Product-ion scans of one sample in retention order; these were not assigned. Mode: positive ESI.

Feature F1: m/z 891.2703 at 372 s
strong (>30%): 891.279
medium (5-30%): 59.062 613.543 614.557 874.555 874.595
weak (<5%): 733.554 752.017 831.516 833.600

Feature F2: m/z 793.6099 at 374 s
strong (>30%): 735.563
medium (5-30%): 184.073 652.530 734.558
weak (<5%): 185.078 186.078 550.489 551.488 604.524 692.506

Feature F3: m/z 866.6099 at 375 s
strong (>30%): 589.557 606.553 849.591
medium (5-30%): 605.547 808.571 866.609
weak (<5%): 783.566 808.598

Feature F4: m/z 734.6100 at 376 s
strong (>30%): 184.073 185.076
medium (5-30%): 125.000 186.078 732.220
weak (<5%): 86.097

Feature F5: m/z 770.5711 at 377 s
strong (>30%): 581.542 770.571
medium (5-30%): 184.073 579.535 580.537
weak (<5%): 337.274 573.488 629.507 711.432 753.558

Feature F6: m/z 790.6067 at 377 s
strong (>30%): 732.554 790.597
medium (5-30%): 184.073 605.546
weak (<5%): 649.520

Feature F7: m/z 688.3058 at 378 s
strong (>30%): 529.518 547.473 547.526
medium (5-30%): 546.516 670.536
weak (<5%): 234.223 235.223 546.544 549.471 671.409

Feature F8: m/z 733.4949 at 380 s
strong (>30%): 184.073 185.076
medium (5-30%): 125.000 731.218
weak (<5%): 86.097

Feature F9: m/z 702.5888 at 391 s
strong (>30%): 522.524 540.536 702.581
medium (5-30%): 228.232 685.490
weak (<5%): 184.074 312.325 504.515 561.518 668.464

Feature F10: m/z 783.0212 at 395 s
strong (>30%): 184.072
medium (5-30%): 780.561 783.032
weak (<5%): 124.999 185.076 593.550 758.555 758.587 759.569 780.072

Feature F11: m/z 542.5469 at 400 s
strong (>30%): 507.514 525.525
medium (5-30%): 299.259 471.494 489.504 507.337 507.442
weak (<5%): 95.085 97.101 225.007

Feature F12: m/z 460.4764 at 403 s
strong (>30%): 425.434
medium (5-30%): 95.088 97.100 123.118 389.415 407.426 443.446
weak (<5%): 81.071 83.087 109.100

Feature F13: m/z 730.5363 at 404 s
strong (>30%): 589.519 730.544
medium (5-30%): 184.073

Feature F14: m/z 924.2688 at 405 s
strong (>30%): 924.271
medium (5-30%): 281.051 341.016 355.070 371.101 429.088 445.120 889.228
weak (<5%): 503.108 519.138

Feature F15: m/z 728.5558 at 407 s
strong (>30%): 710.595 728.565
medium (5-30%): 236.237 530.530 548.541 566.548 587.536
weak (<5%): 254.252 685.484 711.508

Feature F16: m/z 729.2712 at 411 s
strong (>30%): 184.072 549.541 711.594
medium (5-30%): 236.236 237.241 531.531 548.539 588.531 710.597
weak (<5%): 208.206

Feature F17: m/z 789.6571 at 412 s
strong (>30%): 604.535 731.604
medium (5-30%): 184.072 603.539
weak (<5%): 339.288 561.518 604.591

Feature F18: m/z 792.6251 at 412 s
strong (>30%): 651.531 734.566
medium (5-30%): 184.073 607.559
weak (<5%): 605.548

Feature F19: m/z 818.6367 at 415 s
strong (>30%): 760.585
medium (5-30%): 184.073 818.639

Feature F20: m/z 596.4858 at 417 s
strong (>30%): 353.268 596.486
medium (5-30%): 59.062 325.238 519.443
weak (<5%): 309.167 311.256 379.286 561.439 579.460

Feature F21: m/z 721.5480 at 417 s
strong (>30%): 580.528 721.548
medium (5-30%): 578.521 579.526
weak (<5%): 577.520

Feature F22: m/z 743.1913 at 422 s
strong (>30%): 602.526 603.525
medium (5-30%): 184.072 601.521

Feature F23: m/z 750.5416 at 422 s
strong (>30%): 750.550
medium (5-30%): 359.258 392.292 609.529
weak (<5%): 184.074 185.077 482.276 603.534 607.552 732.518

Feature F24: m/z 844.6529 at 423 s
strong (>30%): 786.601
medium (5-30%): 184.073 844.655

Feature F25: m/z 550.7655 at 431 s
strong (>30%): 210.221 238.231 522.514 532.533 533.534 534.518
medium (5-30%): 57.072 264.261 264.272

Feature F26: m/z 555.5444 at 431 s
strong (>30%): 265.271 537.535
medium (5-30%): 264.269 266.275 267.280 519.522 535.534 555.543
weak (<5%): 283.281 284.285

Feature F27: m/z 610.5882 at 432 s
strong (>30%): 575.494 610.580
medium (5-30%): 59.062 311.258 312.261 313.263 337.274 338.278 339.280 593.500

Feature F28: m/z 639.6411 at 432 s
strong (>30%): 639.642
medium (5-30%): 88.112 264.267 534.521 552.526 622.305 622.333
weak (<5%): 510.175 534.538 622.415

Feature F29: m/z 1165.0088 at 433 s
strong (>30%): 574.518 613.480 1165.013

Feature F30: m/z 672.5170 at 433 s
strong (>30%): 672.525
medium (5-30%): 353.271
weak (<5%): 145.096 201.164 427.312 547.013 637.545 654.518 654.602 655.498

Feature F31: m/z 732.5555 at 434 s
strong (>30%): 591.534 732.559
medium (5-30%): 184.073

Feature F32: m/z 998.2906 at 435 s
strong (>30%): 998.290
medium (5-30%): 281.051 341.017 355.070 371.099 429.089 445.118 503.107 963.250
weak (<5%): 519.138

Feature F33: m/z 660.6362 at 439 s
strong (>30%): 660.637
medium (5-30%): 308.292 336.326 339.287 340.292 341.295 615.580 643.517
weak (<5%): 437.339 625.509

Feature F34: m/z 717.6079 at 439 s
strong (>30%): 558.560 576.570
medium (5-30%): 236.237 364.357 656.536 699.580
weak (<5%): 184.072

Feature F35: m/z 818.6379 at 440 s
strong (>30%): 760.585
medium (5-30%): 184.073 547.469 633.581 758.497
weak (<5%): 715.462

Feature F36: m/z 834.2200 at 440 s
strong (>30%): 371.101 834.220
medium (5-30%): 281.050 355.068 429.089 445.120
weak (<5%): 223.064 266.997 297.080 341.018

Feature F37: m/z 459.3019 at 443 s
strong (>30%): 291.112 347.179 403.243 459.303
medium (5-30%): 235.052 301.143 442.399
weak (<5%): 403.270

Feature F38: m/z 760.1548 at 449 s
strong (>30%): 184.074
medium (5-30%): 185.076
weak (<5%): 125.000 741.626 742.627

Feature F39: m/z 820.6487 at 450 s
strong (>30%): 762.600
medium (5-30%): 184.074 820.654

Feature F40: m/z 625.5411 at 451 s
strong (>30%): 353.269 354.272 548.474
medium (5-30%): 326.240 381.300 382.303 547.471 608.499
weak (<5%): 237.221 325.238

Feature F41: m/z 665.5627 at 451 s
strong (>30%): 496.269 497.284 548.543 552.335 553.331 609.390
medium (5-30%): 208.206 497.262 648.532 648.561

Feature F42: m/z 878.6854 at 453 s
strong (>30%): 781.706 798.734 878.690
medium (5-30%): 121.065 579.529 605.539 643.634 763.597 763.682 861.677

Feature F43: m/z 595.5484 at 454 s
strong (>30%): 577.510
medium (5-30%): 311.258 312.265 313.264 339.290 340.293 341.295
weak (<5%): 503.475 575.508

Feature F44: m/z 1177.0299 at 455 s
strong (>30%): 575.504 584.526 610.541
medium (5-30%): 311.259 313.275 337.275 339.289 549.490 593.526 1177.031

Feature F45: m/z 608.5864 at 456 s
strong (>30%): 496.268 552.332 572.544 590.554
medium (5-30%): 311.261 439.205 440.206 495.263 551.330 573.496

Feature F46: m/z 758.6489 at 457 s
strong (>30%): 184.072 578.586 596.597
medium (5-30%): 617.571

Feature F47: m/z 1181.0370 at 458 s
strong (>30%): 588.532 615.495 1181.038
weak (<5%): 788.599 788.638

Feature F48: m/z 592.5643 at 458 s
strong (>30%): 262.252 574.554 592.559
medium (5-30%): 556.544
weak (<5%): 208.205 234.220 280.261

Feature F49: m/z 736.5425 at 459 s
strong (>30%): 465.359 547.474 607.391 663.452
medium (5-30%): 74.098 437.332 493.392 495.268 551.328 595.563

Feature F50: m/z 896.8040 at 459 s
strong (>30%): 879.782 896.804
medium (5-30%): 121.066 723.708 741.714 838.637 843.759 861.775
weak (<5%): 825.762 861.737

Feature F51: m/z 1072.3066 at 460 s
strong (>30%): 1072.312
medium (5-30%): 355.071 371.103 429.090 445.121 1037.274
weak (<5%): 281.052 341.018 503.109 519.139

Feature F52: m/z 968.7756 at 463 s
strong (>30%): 854.769 871.792 951.755 968.771
medium (5-30%): 121.064 698.693 818.740 836.768
weak (<5%): 716.713 800.744

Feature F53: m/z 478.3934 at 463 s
strong (>30%): 88.113 478.390
medium (5-30%): 396.414
weak (<5%): 167.988 443.345

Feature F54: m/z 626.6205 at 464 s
strong (>30%): 626.617
medium (5-30%): 59.062
weak (<5%): 327.290 354.294 549.495 550.552 568.565 591.528 591.549 609.517

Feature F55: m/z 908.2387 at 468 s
strong (>30%): 908.240
medium (5-30%): 281.051 341.020 355.068 371.101 429.088 445.119
weak (<5%): 266.998 297.080 519.138

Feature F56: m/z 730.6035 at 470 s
strong (>30%): 339.290 392.293 589.555
medium (5-30%): 184.073 462.298
weak (<5%): 294.316 307.299 712.565

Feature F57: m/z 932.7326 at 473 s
strong (>30%): 835.756 932.737
medium (5-30%): 121.063 817.757 852.787
weak (<5%): 758.560 788.626 852.823 879.757 915.787

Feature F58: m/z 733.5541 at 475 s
strong (>30%): 592.575
medium (5-30%): 591.572

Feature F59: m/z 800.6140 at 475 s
strong (>30%): 603.532 744.555 800.623
weak (<5%): 184.071 301.142 302.152 522.488 741.513

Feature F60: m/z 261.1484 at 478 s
strong (>30%): 98.975 98.981 140.007 141.009 160.037 200.023 201.049
medium (5-30%): 93.069 99.978 219.118

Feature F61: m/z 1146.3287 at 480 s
strong (>30%): 1146.331
medium (5-30%): 281.052 355.071 371.102 429.091 445.122 503.109 1111.294
weak (<5%): 341.019 519.139

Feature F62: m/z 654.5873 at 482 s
strong (>30%): 353.266 354.271 355.276 381.296 382.303 383.305 577.508
medium (5-30%): 356.286 380.286 576.509

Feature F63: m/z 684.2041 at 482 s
strong (>30%): 429.089 684.202
medium (5-30%): 221.084 281.050 341.018 355.070
weak (<5%): 147.066 207.032 266.999 400.985

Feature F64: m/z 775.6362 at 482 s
strong (>30%): 634.584
medium (5-30%): 184.073 633.582

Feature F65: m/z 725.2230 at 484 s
strong (>30%): 643.527
medium (5-30%): 665.461
weak (<5%): 59.063

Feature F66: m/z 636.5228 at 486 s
strong (>30%): 310.314 337.273 339.291 601.525 618.583
medium (5-30%): 208.207 558.561 618.612 619.531 619.611

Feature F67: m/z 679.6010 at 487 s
strong (>30%): 379.284 380.289 381.301 382.304 602.523 662.542
medium (5-30%): 59.063 263.237 264.241 601.519

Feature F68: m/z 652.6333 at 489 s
strong (>30%): 353.268 381.300 575.504 652.629
medium (5-30%): 59.062 355.284 379.284 635.525
weak (<5%): 409.331 576.576

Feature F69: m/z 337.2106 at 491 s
strong (>30%): 59.062 337.212
weak (<5%): 279.087

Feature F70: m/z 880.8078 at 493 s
strong (>30%): 863.786 880.804
medium (5-30%): 121.064 438.342 589.489 602.603 725.713 845.690 845.750 845.784

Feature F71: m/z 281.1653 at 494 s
strong (>30%): 149.023 150.026 151.027
medium (5-30%): 206.092 207.091 281.165
weak (<5%): 121.026 122.031 123.032 205.085

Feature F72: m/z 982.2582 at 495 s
strong (>30%): 982.260
medium (5-30%): 355.070 371.101 429.088 445.118
weak (<5%): 267.000 281.052 297.081 341.019 503.110

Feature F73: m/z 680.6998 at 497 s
strong (>30%): 607.393 663.454
medium (5-30%): 495.266 551.328
weak (<5%): 439.206

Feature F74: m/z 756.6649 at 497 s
strong (>30%): 184.071 713.544 721.630 756.661
medium (5-30%): 164.009 593.585 615.561 697.459 703.633 739.642

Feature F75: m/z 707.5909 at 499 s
strong (>30%): 707.582
medium (5-30%): 59.062 88.113 429.250 566.555 602.588
weak (<5%): 317.113 540.432 540.461 602.610

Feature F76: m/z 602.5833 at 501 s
strong (>30%): 234.220 584.580 602.584
weak (<5%): 235.196 252.233 262.249 537.255

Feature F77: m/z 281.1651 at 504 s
strong (>30%): 149.024 150.026 151.028
medium (5-30%): 122.033 206.093 207.088 281.167
weak (<5%): 121.029 123.033 205.085

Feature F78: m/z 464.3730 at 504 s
strong (>30%): 74.097 464.377
medium (5-30%): 251.038
weak (<5%): 171.134 223.057 341.007

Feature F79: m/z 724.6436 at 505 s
strong (>30%): 88.113 664.459 724.638
medium (5-30%): 608.388
weak (<5%): 465.396 549.492 663.463 671.671 707.510 707.693

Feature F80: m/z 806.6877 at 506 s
strong (>30%): 547.474 806.678
medium (5-30%): 517.430 519.438 535.436 545.453 563.466 771.650
weak (<5%): 493.420 753.636

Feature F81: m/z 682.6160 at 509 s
strong (>30%): 381.298 382.304 383.306 605.545 665.461
medium (5-30%): 497.275 553.334 577.509 604.539 609.398

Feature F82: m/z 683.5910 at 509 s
strong (>30%): 683.594
medium (5-30%): 381.299 382.306 383.307 384.310 606.549 666.472
weak (<5%): 578.514 605.548 666.440

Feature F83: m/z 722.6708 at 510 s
strong (>30%): 59.063 662.520 669.655 705.494
medium (5-30%): 100.112 581.541 607.389 663.453 687.665 705.686

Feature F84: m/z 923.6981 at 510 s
strong (>30%): 645.545
medium (5-30%): 301.140
weak (<5%): 644.602 838.633

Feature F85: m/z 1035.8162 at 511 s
strong (>30%): 413.269 645.541 1035.820
medium (5-30%): 905.761 905.787
weak (<5%): 459.248 644.593 1017.809

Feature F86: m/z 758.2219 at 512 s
strong (>30%): 758.223
medium (5-30%): 221.085 281.052 341.018 355.070 415.037 429.090 503.110
weak (<5%): 147.065 207.033

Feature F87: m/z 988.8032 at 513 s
strong (>30%): 891.814 988.795
medium (5-30%): 121.065 908.841
weak (<5%): 753.741 855.795 873.811 971.733 971.766 971.805

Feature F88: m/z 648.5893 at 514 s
strong (>30%): 361.278 630.617 631.566
medium (5-30%): 203.181 262.252 269.227 287.233 290.279 613.547 613.579

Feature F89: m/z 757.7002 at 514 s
strong (>30%): 757.703
medium (5-30%): 281.050 503.107 616.610
weak (<5%): 184.071 221.082 341.020 355.072 415.040 429.085

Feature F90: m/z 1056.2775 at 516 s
strong (>30%): 1056.280
medium (5-30%): 355.069 371.100 429.088 445.119
weak (<5%): 266.998 281.050 341.016 503.107 519.139

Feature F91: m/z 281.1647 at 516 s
strong (>30%): 149.023 150.026 151.028
medium (5-30%): 207.091 281.166
weak (<5%): 121.028 122.034 123.034 205.086 206.099

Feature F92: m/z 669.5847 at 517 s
strong (>30%): 669.589
medium (5-30%): 369.297 370.303 382.306 396.315 550.490 578.522 592.547 634.578
weak (<5%): 564.505

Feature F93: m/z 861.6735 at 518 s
strong (>30%): 826.699
medium (5-30%): 548.480 571.470 572.472
weak (<5%): 197.081 261.228 547.469 573.497 574.501 808.687

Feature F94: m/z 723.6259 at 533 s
strong (>30%): 663.454 723.618
medium (5-30%): 59.062 495.259 551.335 607.388 706.506
weak (<5%): 551.314 663.522 664.456

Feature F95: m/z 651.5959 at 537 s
strong (>30%): 633.580 633.642 651.592
medium (5-30%): 264.265 265.266 339.290 369.340 397.371 615.632 647.459

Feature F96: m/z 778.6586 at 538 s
strong (>30%): 521.454 778.660
medium (5-30%): 519.439 743.617
weak (<5%): 88.112 221.047 473.326 493.425 535.431 761.623

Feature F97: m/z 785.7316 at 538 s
strong (>30%): 543.439 544.444 644.640 785.731
medium (5-30%): 184.072 466.396 541.429 542.429 546.462 768.622

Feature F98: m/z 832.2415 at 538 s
strong (>30%): 355.070 832.241
medium (5-30%): 221.085 281.052 429.089 503.106
weak (<5%): 341.018 415.037 577.125 815.216

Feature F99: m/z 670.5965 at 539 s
strong (>30%): 397.333 635.591 653.569 670.604
medium (5-30%): 369.291 370.341 383.314 411.342 537.489 565.521

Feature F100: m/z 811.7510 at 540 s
strong (>30%): 811.750
medium (5-30%): 709.377
weak (<5%): 492.412 550.493 551.514 552.507 568.451 570.467 578.523 794.633

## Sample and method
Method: QTOF positive mode
Run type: pooled QC
Project: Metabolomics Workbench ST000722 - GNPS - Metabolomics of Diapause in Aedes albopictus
